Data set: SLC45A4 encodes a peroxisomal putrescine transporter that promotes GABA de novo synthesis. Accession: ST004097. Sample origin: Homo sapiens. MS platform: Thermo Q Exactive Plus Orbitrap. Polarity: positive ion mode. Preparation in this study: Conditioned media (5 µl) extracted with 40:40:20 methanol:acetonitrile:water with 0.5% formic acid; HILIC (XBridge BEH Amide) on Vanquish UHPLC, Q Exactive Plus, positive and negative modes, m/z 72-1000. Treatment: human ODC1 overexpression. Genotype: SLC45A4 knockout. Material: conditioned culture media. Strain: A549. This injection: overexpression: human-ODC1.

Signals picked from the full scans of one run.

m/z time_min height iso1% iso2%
224.186 15.86 4.2e4 - -
143.082 15.86 4.6e4 - -
327.201 15.86 4.6e4 - -
209.078 15.86 4.2e4 - -
272.258 15.86 4.1e4 - -
98.072 15.86 3.8e4 - -
176.103 15.87 8.9e4 - -
228.123 15.87 8.2e4 - -
175.108 15.87 6.8e4 - -
250.057 15.87 4.5e4 - -
194.147 15.87 4.0e4 - -
171.113 15.87 3.9e4 - -
147.076 15.88 1.6e5 - -
130.050 15.88 1.0e5 - -
195.114 15.88 7.2e4 - -
207.159 15.88 4.6e4 - -
238.092 15.89 5.7e4 - -
216.159 15.89 4.0e4 - -
199.046 15.89 6.1e4 - -
473.301 15.90 4.3e4 - -
110.072 15.91 5.9e4 - -
183.113 15.91 4.1e4 - -
404.249 15.92 7.0e4 - -
205.143 15.92 6.1e4 - -
218.139 15.92 4.9e4 - -
280.175 15.92 4.8e4 - -
399.249 15.92 4.5e4 - -
281.159 15.92 4.4e4 - -
216.123 15.92 4.4e4 - -
173.081 15.92 4.3e4 - -
154.086 15.93 4.9e4 - -
126.055 15.93 4.5e4 - -
193.123 15.94 4.9e4 - -
143.118 15.94 4.6e4 - -
228.150 15.94 4.4e4 - -
123.117 15.94 4.3e4 - -
183.102 15.94 1.4e5 - -
257.179 15.94 9.0e4 - -
88.040 15.94 8.7e4 - -
503.330 15.94 5.2e4 - -
150.113 15.94 4.3e4 - -
150.091 15.94 4.1e4 - -
214.180 15.94 3.9e4 - -
213.148 15.95 4.1e4 - -
201.073 15.95 4.1e4 - -
206.067 15.95 3.8e4 - -
181.170 15.95 4.0e4 - -
106.050 15.96 7.7e4 - -
99.045 15.97 8.6e4 - -
414.270 15.97 3.8e4 - -
250.057 15.98 5.1e4 - -
184.133 15.98 5.9e4 - -
169.122 15.98 3.8e4 - -
451.288 15.99 4.2e4 - -
433.284 15.99 3.8e4 - -
186.113 15.99 9.2e4 - -
300.892 15.99 8.8e4 - -
183.113 15.99 5.0e4 - -
240.990 15.99 4.6e4 - -
146.092 16.01 3.8e4 - -
124.039 16.02 4.2e4 - -
206.129 16.03 4.0e4 - -
206.102 16.04 4.8e4 - -
185.117 16.04 6.5e4 - -
237.164 16.04 4.1e4 - -
130.159 16.04 3.9e4 - -
181.134 16.04 3.8e4 - -
126.066 16.05 3.9e4 - -
131.045 16.05 1.2e5 - -
151.087 16.05 4.1e4 - -
343.116 16.05 3.9e4 - -
89.048 16.06 3.8e4 - -
211.096 16.07 7.5e4 - -
158.081 16.07 5.7e4 - -
207.086 16.07 4.9e4 - -
503.330 16.08 4.3e4 - -
181.170 16.08 3.9e4 - -
399.249 16.09 4.9e4 - -
184.097 16.09 4.6e4 - -
407.262 16.09 4.3e4 - -
228.150 16.09 4.3e4 - -
242.175 16.10 1.2e5 - -
223.046 16.10 5.3e4 - -
173.081 16.10 4.8e4 - -
244.166 16.10 4.1e4 - -
236.149 16.10 4.0e4 - -
327.201 16.10 4.1e4 - -
139.112 16.10 3.9e4 - -
392.287 16.11 3.8e4 - -
210.113 16.11 7.2e4 - -
222.170 16.12 4.3e4 - -
162.112 16.12 4.1e4 - -
288.253 16.12 3.8e4 - -
89.071 16.13 1.6e5 - -
240.152 16.13 8.8e4 - -
344.207 16.13 6.4e4 - -
216.160 16.13 4.6e4 - -
428.037 16.13 4.1e4 - -
246.170 16.13 4.0e4 - -
207.159 16.13 4.0e4 - -
240.108 16.13 3.8e4 - -
209.129 16.14 8.2e4 - -
280.175 16.14 4.2e4 - -
305.159 16.14 1.4e5 - -
172.097 16.14 9.0e4 - -
371.252 16.14 6.4e4 - -
197.128 16.14 4.6e4 - -
115.062 16.14 4.4e4 - -
606.370 16.14 4.4e4 - -
139.075 16.15 4.6e4 - -
111.044 16.15 4.6e4 - -
268.176 16.15 4.5e4 - -
247.034 16.15 3.9e4 - -
280.162 16.15 1.5e5 - -
147.065 16.15 6.4e4 - -
414.270 16.15 4.3e4 - -
126.055 16.15 4.3e4 - -
302.196 16.15 4.2e4 - -
214.180 16.17 3.8e4 - -
429.275 16.17 4.3e4 - -
181.134 16.17 4.0e4 - -
169.086 16.18 7.3e4 - -
213.148 16.18 4.5e4 - -
125.032 16.18 3.9e4 - -
153.091 16.18 6.4e4 - -
141.091 16.18 4.7e4 - -
207.123 16.18 4.6e4 - -
126.092 16.18 3.8e4 - -
111.067 16.18 3.8e4 - -
207.018 16.18 3.7e4 - -
194.997 16.19 4.0e4 - -
206.129 16.19 3.9e4 - -
241.105 16.20 4.2e4 - -
256.264 16.20 4.0e4 - -
200.968 16.20 4.2e4 - -
200.989 16.20 3.9e4 - -
217.118 16.21 5.9e4 - -
193.123 16.21 4.1e4 - -
606.370 16.21 3.9e4 - -
222.149 16.21 3.8e4 - -
111.044 16.21 3.9e4 - -
214.983 16.23 5.3e4 - -
198.185 16.23 4.3e4 - -
95.086 16.23 5.8e4 - -
150.113 16.23 4.3e4 - -
126.066 16.23 4.0e4 - -
228.159 16.23 4.0e4 - -
194.139 16.23 3.7e4 - -
239.164 16.24 3.8e4 - -
341.252 16.26 1.1e5 - -
228.144 16.26 9.7e4 - -
328.212 16.26 7.3e4 - -
562.343 16.26 5.4e4 - -
433.284 16.26 4.5e4 - -
250.057 16.26 4.5e4 - -
214.180 16.26 4.4e4 - -
206.102 16.26 4.3e4 - -
212.128 16.26 4.3e4 - -
144.928 16.26 4.0e4 - -
247.004 16.26 3.9e4 - -
111.067 16.26 3.8e4 - -
281.159 16.26 4.5e4 - -
205.107 16.26 4.5e4 - -
119.082 16.26 4.3e4 - -
246.170 16.26 4.0e4 - -
206.027 16.26 4.0e4 - -
169.122 16.26 3.7e4 - -
428.037 16.26 3.7e4 - -
237.164 16.27 4.2e4 - -
121.101 16.27 3.9e4 - -
151.087 16.28 4.5e4 - -
365.136 16.28 3.9e4 - -
170.137 16.30 4.1e4 - -
171.113 16.30 3.9e4 - -
181.122 16.30 3.9e4 - -
212.164 16.30 9.9e4 - -
272.258 16.30 4.5e4 - -
150.091 16.30 4.1e4 - -
433.284 16.31 4.2e4 - -
186.953 16.31 4.1e4 - -
503.330 16.31 4.6e4 - -
143.082 16.31 4.3e4 - -
180.159 16.31 3.9e4 - -
98.072 16.31 3.8e4 - -
240.108 16.31 3.8e4 - -
84.045 16.32 4.7e4 - -
276.196 16.32 4.2e4 - -
134.056 16.32 3.8e4 - -
120.102 16.33 3.9e4 - -
114.055 16.33 4.9e4 - -
163.112 16.34 1.2e5 - -
237.164 16.34 4.7e4 - -
151.087 16.34 4.6e4 - -
196.097 16.34 7.3e4 - -
222.149 16.34 4.4e4 - -
163.097 16.34 3.8e4 - -
201.073 16.36 4.7e4 - -
185.081 16.36 4.1e4 - -
126.066 16.36 4.3e4 - -
125.096 16.37 4.2e4 - -
